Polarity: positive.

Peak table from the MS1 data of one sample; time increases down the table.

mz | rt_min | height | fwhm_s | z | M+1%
578.517 | 10.62 | 8.8e3 | 4 | - | -
335.167 | 10.62 | 8.1e3 | 2 | - | -
223.990 | 10.62 | 6.4e3 | 4 | - | -
265.900 | 10.62 | 6.0e3 | 10 | - | -
165.986 | 10.62 | 3.7e4 | 3 | - | -
407.756 | 10.62 | 1.9e4 | 3 | - | -
167.986 | 10.62 | 9.2e3 | 3 | - | -
303.882 | 10.62 | 9.2e3 | 7 | - | -
173.928 | 10.62 | 5.6e3 | 11 | - | -
96.961 | 10.63 | 5.3e4 | 7 | - | -
163.989 | 10.63 | 2.6e4 | 3 | - | -
369.350 | 10.63 | 2.2e4 | 4 | 1 | 31
943.396 | 10.63 | 2.2e4 | 1 | 1 | 48
124.956 | 10.63 | 1.7e4 | 5 | - | -
126.969 | 10.63 | 1.2e4 | 2 | - | -
969.415 | 10.63 | 8.3e3 | 1 | - | -
108.961 | 10.63 | 6.1e3 | 6 | - | -
915.375 | 10.63 | 5.7e3 | 1 | - | -
230.141 | 10.63 | 4.3e4 | 4 | - | -
241.884 | 10.63 | 3.0e4 | 3 | - | -
90.507 | 10.63 | 2.4e4 | 6 | - | -
91.504 | 10.63 | 1.1e4 | 5 | - | -
186.955 | 10.63 | 1.0e4 | 6 | - | -
197.915 | 10.63 | 1.0e4 | 3 | - | -
238.943 | 10.63 | 8.8e3 | 2 | - | -
99.513 | 10.63 | 7.8e3 | 6 | - | -
213.888 | 10.63 | 5.7e3 | 3 | - | -
172.957 | 10.64 | 4.9e4 | 3 | - | -
131.929 | 10.64 | 3.0e4 | 3 | - | -
225.911 | 10.64 | 2.8e4 | 3 | 1 | 20
174.954 | 10.64 | 2.4e4 | 3 | - | -
118.065 | 10.64 | 1.4e4 | 11 | - | -
133.927 | 10.64 | 1.3e4 | 3 | - | -
278.891 | 10.64 | 1.1e4 | 3 | - | -
156.984 | 10.64 | 7.8e3 | 5 | - | -
149.081 | 10.64 | 7.0e3 | 4 | - | -
148.087 | 10.64 | 6.9e3 | 5 | - | -
117.958 | 10.64 | 6.4e3 | 5 | - | -
254.912 | 10.64 | 6.0e3 | 3 | - | -
243.922 | 10.64 | 5.9e3 | 5 | - | -
124.087 | 10.64 | 6.4e4 | 5 | - | -
142.976 | 10.64 | 4.9e4 | 9 | - | -
247.167 | 10.64 | 1.9e4 | 4 | - | -
115.962 | 10.64 | 1.9e4 | 7 | - | -
184.002 | 10.64 | 1.8e4 | 10 | - | -
125.081 | 10.64 | 1.4e4 | 5 | - | -
163.098 | 10.64 | 1.0e4 | 7 | - | -
101.950 | 10.64 | 5.6e3 | 8 | - | -
258.887 | 10.65 | 1.3e4 | 31 | - | -
165.112 | 10.65 | 8.9e3 | 5 | - | -
237.862 | 10.65 | 7.0e3 | 3 | - | -
68.993 | 10.66 | 1.2e4 | 18 | - | -
61.007 | 10.66 | 9.5e3 | 9 | - | -
98.512 | 10.66 | 8.1e3 | 21 | - | -
149.955 | 10.66 | 7.7e3 | 7 | - | -
169.977 | 10.66 | 3.1e4 | 26 | - | -
81.520 | 10.66 | 2.9e4 | 8 | - | -
111.983 | 10.66 | 1.8e4 | 14 | - | -
89.507 | 10.67 | 4.1e4 | 19 | - | -
189.960 | 10.67 | 5.6e3 | 7 | - | -
275.888 | 10.67 | 1.6e4 | 9 | - | -
82.014 | 10.67 | 8.0e3 | 14 | - | -
112.956 | 10.68 | 2.8e4 | 15 | - | -
219.899 | 10.69 | 3.3e4 | 10 | - | -
239.966 | 10.69 | 1.5e4 | 8 | - | -
156.041 | 10.69 | 8.0e3 | 11 | - | -
331.839 | 10.69 | 7.0e3 | 4 | - | -
123.040 | 10.69 | 1.8e4 | 14 | - | -
392.814 | 10.69 | 1.3e4 | 7 | 1 | 11
331.844 | 10.69 | 6.9e3 | 3 | 1 | 26
244.946 | 10.69 | 5.7e3 | 10 | - | -
176.971 | 10.70 | 8.1e3 | 14 | - | -
167.012 | 10.70 | 2.2e4 | 16 | - | -
297.875 | 10.71 | 1.0e4 | 12 | - | -
248.900 | 10.71 | 6.8e3 | 6 | - | -
236.939 | 10.71 | 1.1e4 | 17 | - | -
237.907 | 10.71 | 6.3e3 | 5 | - | -
131.968 | 10.72 | 1.0e4 | 8 | - | -
272.933 | 10.72 | 8.7e3 | 12 | - | -
273.951 | 10.72 | 6.5e3 | 3 | - | -
208.943 | 10.73 | 3.4e4 | 16 | - | -
171.992 | 10.74 | 1.7e4 | 21 | - | -
185.114 | 10.75 | 6.1e3 | 31 | - | -
148.976 | 10.77 | 6.4e3 | 16 | - | -
302.926 | 10.80 | 7.7e3 | 22 | - | -
261.898 | 10.81 | 5.9e3 | 4 | - | -
218.974 | 10.82 | 1.4e4 | 13 | - | -
177.950 | 10.84 | 1.3e4 | 67 | - | -
279.092 | 10.86 | 7.7e3 | 52 | 1 | 21
273.951 | 10.86 | 6.7e3 | 4 | - | -
218.151 | 10.86 | 5.9e3 | 12 | - | -
276.895 | 10.89 | 9.3e3 | 39 | - | -
318.898 | 10.92 | 8.9e3 | 24 | - | -
261.895 | 10.92 | 5.4e3 | 4 | - | -
307.904 | 10.93 | 5.6e3 | 58 | - | -
111.969 | 10.94 | 1.2e4 | 24 | - | -
114.965 | 10.95 | 1.2e4 | 39 | - | -
260.925 | 10.95 | 5.9e3 | 3 | - | -
259.892 | 10.96 | 8.9e3 | 12 | - | -
218.974 | 10.97 | 1.1e4 | 11 | - | -
234.946 | 10.97 | 7.3e3 | 11 | - | -
334.871 | 10.97 | 6.8e3 | 16 | - | -
273.951 | 10.99 | 8.6e3 | 6 | - | -
145.955 | 10.99 | 5.7e3 | 33 | - | -
287.888 | 11.00 | 1.9e4 | 25 | - | -
88.952 | 11.00 | 2.4e4 | 2 | - | -
77.039 | 11.00 | 1.4e4 | 1 | - | -
88.022 | 11.00 | 1.2e4 | 1 | - | -
100.112 | 11.00 | 1.1e4 | 3 | - | -
131.085 | 11.00 | 1.0e4 | 1 | - | -
280.097 | 11.00 | 8.1e3 | 1 | - | -
182.985 | 11.01 | 4.2e4 | 26 | - | -
200.995 | 11.01 | 1.1e4 | 33 | - | -
236.939 | 11.01 | 8.4e3 | 38 | - | -
195.958 | 11.05 | 5.8e3 | 64 | - | -
142.972 | 11.07 | 1.3e4 | 3 | - | -
142.079 | 11.07 | 1.0e4 | 23 | - | -
255.938 | 11.09 | 9.8e3 | 3 | - | -
305.898 | 11.10 | 5.6e3 | 16 | - | -
142.966 | 11.13 | 1.2e4 | 4 | - | -
142.974 | 11.18 | 1.2e4 | 7 | - | -
259.892 | 11.18 | 5.8e3 | 4 | - | -
142.970 | 11.24 | 1.1e4 | 3 | - | -
273.951 | 11.42 | 1.3e4 | 43 | - | -
241.982 | 11.50 | 3.9e4 | 2 | - | -
88.952 | 11.50 | 2.2e4 | 2 | - | -
77.038 | 11.50 | 2.2e4 | 1 | - | -
198.939 | 11.50 | 1.5e4 | 1 | - | -
188.920 | 11.50 | 1.5e4 | 2 | - | -
88.022 | 11.50 | 1.2e4 | 2 | - | -
231.908 | 11.50 | 9.3e3 | 6 | - | -
100.110 | 11.50 | 8.4e3 | 2 | - | -
368.848 | 11.50 | 7.1e3 | 3 | 1 | 10
280.095 | 11.50 | 6.2e3 | 2 | - | -
255.942 | 11.51 | 9.6e3 | 22 | - | -
298.041 | 11.52 | 7.8e3 | 46 | - | -
165.049 | 11.55 | 5.3e3 | 3 | - | -
255.942 | 11.61 | 8.4e3 | 16 | - | -
236.936 | 11.68 | 5.9e3 | 3 | - | -
158.027 | 11.85 | 2.9e4 | 80 | - | -
273.951 | 11.87 | 1.3e4 | 9 | - | -
236.939 | 11.90 | 5.5e3 | 3 | - | -
271.916 | 11.97 | 5.3e3 | 2 | - | -
